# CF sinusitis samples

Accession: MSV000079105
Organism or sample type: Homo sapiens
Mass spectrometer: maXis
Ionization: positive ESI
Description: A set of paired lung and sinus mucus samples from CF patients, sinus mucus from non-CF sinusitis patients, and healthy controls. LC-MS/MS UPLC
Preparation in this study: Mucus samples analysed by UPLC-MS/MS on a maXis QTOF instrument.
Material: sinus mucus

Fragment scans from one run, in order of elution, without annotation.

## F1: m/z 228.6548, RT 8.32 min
105.0707 49
107.0826 55
111.0764 52
130.9998 43
150.0199 47
152.9495 100
171.1089 54
181.0562 43
186.9702 41
209.9779 41

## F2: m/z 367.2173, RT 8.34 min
145.1051 31
159.0506 42
184.1273 30
253.1413 31
284.3010 32
323.2451 32
325.2592 37
339.2199 100
340.2302 35
362.2673 37

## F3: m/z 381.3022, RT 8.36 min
112.0274 46
131.0020 62
149.0165 42
223.0514 42
323.2260 46
324.2304 54
341.2405 100
343.2466 41
359.2488 65
360.2523 63

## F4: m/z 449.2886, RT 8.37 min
90.9786 35
109.1051 41
137.0183 37
180.9946 38
245.1187 36
246.9480 39
323.2286 52
329.2451 51
330.2516 78
381.3020 100

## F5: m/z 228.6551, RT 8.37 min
111.0785 40
112.9921 58
114.9139 32
131.0024 100
135.0003 38
149.0155 74
152.0083 41
158.9614 25
181.1205 29
214.1075 37

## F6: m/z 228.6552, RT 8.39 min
98.9790 56
102.9699 52
112.9891 52
128.1387 55
131.0016 100
132.9478 24
132.9960 29
149.0139 61
150.0077 10

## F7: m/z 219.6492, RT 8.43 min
98.9750 24
100.9915 28
112.9926 26
131.0025 100
132.9983 16
134.9933 16
149.0114 30
153.0061 13
167.0280 12
189.1244 13

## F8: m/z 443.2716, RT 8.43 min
155.0314 15
264.2741 11
299.1959 10
307.1799 10
323.2303 55
341.2391 100
342.2401 26
359.2503 88
360.2526 23
361.2415 13

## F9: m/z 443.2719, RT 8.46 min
153.0381 29
236.1231 25
241.1157 23
307.2427 21
323.2314 71
324.2406 21
328.2451 24
339.2155 21
341.2372 100
359.2475 68

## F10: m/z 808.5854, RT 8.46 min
146.9811 43
184.0766 100
207.9966 29
381.3001 20
625.5327 23
683.5063 20
742.5526 18
749.5312 20
751.5119 20
806.5557 18

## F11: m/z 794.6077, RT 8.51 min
146.9852 11
184.0744 100
185.0755 33
366.8843 9
606.5696 22
733.5201 10
735.5324 10
736.5278 11
792.6208 10
794.6049 33

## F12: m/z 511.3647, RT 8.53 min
233.1113 22
354.8959 18
355.1621 22
356.8669 19
400.8026 25
405.1733 24
444.3928 20
509.3007 20
509.4804 20
511.3649 100

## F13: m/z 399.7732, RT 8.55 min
194.9395 85
235.1028 60
256.1170 53
314.2038 80
333.2617 63
339.2195 87
340.2335 84
355.1846 54
357.2334 83
397.3323 100

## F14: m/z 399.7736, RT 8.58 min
249.1798 74
295.1925 82
306.8591 61
321.2130 89
321.3086 88
331.2190 100
339.2249 74
340.2342 66
342.1230 72
397.3253 66

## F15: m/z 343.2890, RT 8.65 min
135.0026 45
140.9589 39
179.0666 35
184.0760 41
205.9598 36
252.9165 43
256.2603 34
264.2689 100
319.0829 44
341.2666 37

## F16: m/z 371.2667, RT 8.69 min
184.0679 34
236.2240 37
255.0607 40
255.2260 42
258.0399 41
261.1548 37
312.3253 35
335.1463 33
362.2664 100
362.7654 41

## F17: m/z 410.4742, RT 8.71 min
125.0026 6
140.9707 7
162.9447 9
180.9613 7
184.0770 7
186.2208 7
232.9016 7
278.1634 6
339.2200 7
410.4749 100

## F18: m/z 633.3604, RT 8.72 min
138.0565 31
204.0847 26
226.9518 73
227.9562 29
264.2741 37
362.9320 36
366.1397 49
598.3967 39
631.3660 35
633.3624 100

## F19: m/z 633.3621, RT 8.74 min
168.0696 51
226.9548 50
294.9408 31
440.8171 24
441.9000 25
498.8984 28
598.9421 24
599.4147 24
631.4796 24
633.3616 100

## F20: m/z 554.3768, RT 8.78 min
208.1276 21
209.0733 23
210.1221 24
226.9537 42
360.8671 21
370.8864 20
372.2905 26
385.2345 22
420.8821 23
554.3818 100

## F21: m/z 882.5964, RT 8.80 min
184.0754 100
185.0813 43
226.9567 50
464.9135 46
745.8851 39
774.2340 45
816.6019 47
817.5955 43
879.7277 56
882.6028 88

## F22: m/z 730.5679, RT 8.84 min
135.1136 7
184.0749 100
337.2749 26
339.2918 11
437.2517 8
590.5571 13
591.5739 10
669.5043 8
726.5710 7
727.5550 10

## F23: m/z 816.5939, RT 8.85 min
146.9815 8
184.0747 100
185.0804 20
392.2859 6
757.5223 24
758.5211 14
759.5305 10
761.5541 7
814.6738 6
816.5978 28

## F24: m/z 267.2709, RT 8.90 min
98.9837 100
111.0219 32
114.9544 35
129.9859 34
131.0021 31
202.0626 48
221.8616 33
229.8562 34
239.8503 34
251.1157 38

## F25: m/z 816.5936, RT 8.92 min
98.9803 8
184.0741 100
185.0759 7
207.9986 10
274.0969 8
633.6069 7
634.5340 7
757.5258 7
759.5330 11
816.5866 14

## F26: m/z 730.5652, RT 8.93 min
184.0749 100
337.2770 39
338.2794 13
339.2906 37
340.2967 13
392.2894 11
527.2191 11
589.5491 13
667.4854 11
727.5748 10

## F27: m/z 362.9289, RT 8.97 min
158.9658 100
226.9529 32
230.0614 11
249.1830 13
291.1539 17
292.1702 12
293.0689 14
300.8867 10
304.1666 12
361.3398 10

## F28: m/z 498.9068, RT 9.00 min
90.9812 27
128.1454 30
158.9627 100
226.9505 46
228.9549 21
329.2266 18
331.1686 26
379.2966 21
496.3044 70
497.3139 27

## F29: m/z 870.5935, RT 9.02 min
158.9689 34
184.0727 43
580.4232 35
618.8108 36
669.6124 33
711.6689 33
715.7097 35
745.7329 61
808.6823 39
870.5822 100

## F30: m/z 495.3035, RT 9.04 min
93.0717 17
123.1198 16
158.9646 22
251.2545 16
274.9596 17
326.3045 19
337.1203 19
400.8464 16
404.4366 21
495.3020 100

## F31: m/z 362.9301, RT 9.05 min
90.9945 43
158.9667 100
160.9726 26
223.9028 34
226.9553 63
242.9207 26
249.1893 32
300.8849 32
342.2813 28
361.2490 55

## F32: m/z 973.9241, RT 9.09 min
636.9577 33
643.2966 100
644.3047 38
646.2939 42
770.8442 30
795.6166 33
835.6931 30
836.5507 30
892.6730 31
912.2650 31

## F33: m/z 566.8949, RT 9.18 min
104.1070 41
158.9632 73
184.0679 18
226.9538 100
227.9562 34
249.1547 20
314.1902 18
426.3382 27
532.3495 22
563.5975 20

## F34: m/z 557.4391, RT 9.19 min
97.1043 13
200.9539 13
220.9347 16
226.9532 42
292.8952 15
308.9079 27
309.1748 15
364.3195 16
388.8366 19
557.4426 100

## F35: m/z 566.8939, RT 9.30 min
104.1062 26
124.0513 20
158.9643 82
176.9768 21
226.9532 100
227.9572 19
294.9424 29
323.8716 20
460.8158 18
565.3281 19

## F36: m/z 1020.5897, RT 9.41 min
381.3109 19
473.8993 18
543.1255 17
880.8240 17
884.6107 100
885.6181 100
886.6235 29
887.2642 18
906.5834 23
974.5764 21

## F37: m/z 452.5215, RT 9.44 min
158.9639 11
242.2870 12
266.1507 8
266.2838 8
270.3228 9
305.1671 8
306.0682 7
312.8883 7
383.1864 8
452.5208 100

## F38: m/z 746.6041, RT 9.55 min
164.0093 8
184.0745 100
185.0776 12
315.2055 7
336.9320 14
338.9278 7
435.7548 6
602.5354 8
605.5479 11
743.5443 9

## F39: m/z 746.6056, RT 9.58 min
140.1449 8
158.9630 11
184.0751 100
185.0825 8
226.9546 10
336.9299 13
338.9629 8
365.1595 8
404.9231 10
605.5532 20

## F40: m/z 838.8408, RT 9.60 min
184.0741 74
207.9984 27
226.9520 68
362.9299 57
430.9145 100
498.9052 34
768.6004 42
776.5954 36
777.5963 29
835.6868 29

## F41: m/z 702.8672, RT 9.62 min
158.9632 15
184.0752 97
185.0792 11
226.9527 100
247.2515 11
294.9384 22
301.8801 15
362.9310 39
394.8958 12
644.8124 10

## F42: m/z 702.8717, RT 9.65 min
146.9835 12
184.0761 55
226.9528 100
227.9581 15
294.9486 20
362.9309 39
430.9104 23
434.9077 10
563.5314 10
699.9816 10

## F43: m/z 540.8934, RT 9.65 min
129.9872 11
151.1311 10
155.0686 14
200.9535 100
226.9615 29
256.2603 11
270.9645 12
369.2554 11
488.8586 14
538.5804 14

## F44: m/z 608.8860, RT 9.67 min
158.9639 24
200.9532 100
210.9913 16
226.9501 17
270.9774 16
272.9666 17
395.2360 18
399.8389 17
448.4084 15
557.8387 17

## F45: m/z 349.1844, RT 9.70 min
129.9904 27
170.1496 21
214.9850 18
230.0614 23
242.0654 21
264.2718 22
345.7881 20
349.1868 100

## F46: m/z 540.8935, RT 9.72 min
129.9904 29
135.0034 49
153.1637 26
158.9714 45
200.9539 100
226.9567 37
240.9210 26
249.0793 26
270.9744 27
502.5056 28

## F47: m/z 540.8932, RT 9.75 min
129.9858 36
132.9914 15
200.9521 100
226.9548 23
265.9526 16
273.1442 16
286.3112 15
336.9230 15
391.8721 15
502.4788 18

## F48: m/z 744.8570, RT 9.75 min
184.0749 100
185.0737 20
200.9537 45
226.9522 26
243.9330 15
265.9645 19
336.9337 45
601.5256 16
605.5524 21
661.8483 15

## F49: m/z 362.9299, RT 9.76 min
90.9744 44
140.9589 30
158.9640 100
219.1339 27
220.9939 23
226.9497 31
230.0644 25
232.0580 26
282.8794 23
344.2540 26

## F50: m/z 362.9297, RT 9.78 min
90.9850 23
125.0018 31
148.1052 23
158.9662 100
230.0674 56
268.2946 25
282.8766 23
302.1568 22
346.2175 23
360.2397 23

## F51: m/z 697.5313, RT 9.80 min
158.9642 72
227.9592 52
235.1272 51
268.9698 51
270.9890 61
339.2980 82
514.4603 100
638.4565 55
639.4637 81
697.5367 73

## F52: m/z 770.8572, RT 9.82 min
120.9652 8
158.9625 12
184.0742 100
226.9530 26
226.9866 7
294.9381 7
362.9292 20
430.9222 13
519.8375 8
768.5814 7

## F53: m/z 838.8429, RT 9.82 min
226.9568 47
362.9296 79
430.9225 100
498.9167 43
498.9784 49
616.8123 37
653.5373 41
768.5947 56
835.6819 99
836.6627 39

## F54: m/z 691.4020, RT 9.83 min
134.9979 7
226.9509 32
311.0113 8
336.9250 10
352.8955 12
440.8730 7
466.5357 10
470.8585 7
564.2072 9
691.4033 100

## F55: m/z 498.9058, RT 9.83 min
158.9653 100
176.9821 12
180.1735 11
181.9920 13
226.9532 62
298.9136 13
326.2793 10
362.8580 13
392.1795 13
431.1762 12

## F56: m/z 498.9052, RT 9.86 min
90.9758 28
117.0378 12
137.0056 10
158.9642 100
226.9545 77
322.8838 13
372.8629 14
381.4314 10
383.2332 10
496.8202 12

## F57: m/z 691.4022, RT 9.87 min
158.9628 70
197.9757 36
216.9226 35
217.1175 34
227.9532 39
284.9658 36
308.3425 36
353.9142 42
362.9211 58
691.4043 100

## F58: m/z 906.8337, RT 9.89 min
184.0733 34
226.9551 98
362.9281 53
430.9199 55
498.9000 100
498.9308 30
541.9342 31
644.2818 34
753.4976 31
769.5964 42

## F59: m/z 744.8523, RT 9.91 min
158.9688 20
184.0750 100
185.0936 16
216.9270 16
226.9498 27
336.9311 21
404.9179 34
460.9483 17
466.5452 21
741.5630 23

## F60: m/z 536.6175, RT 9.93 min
129.9844 16
165.0866 13
197.9701 15
208.1046 13
274.9332 14
282.2802 15
501.7786 15
506.8289 15
534.8366 13
536.6146 100
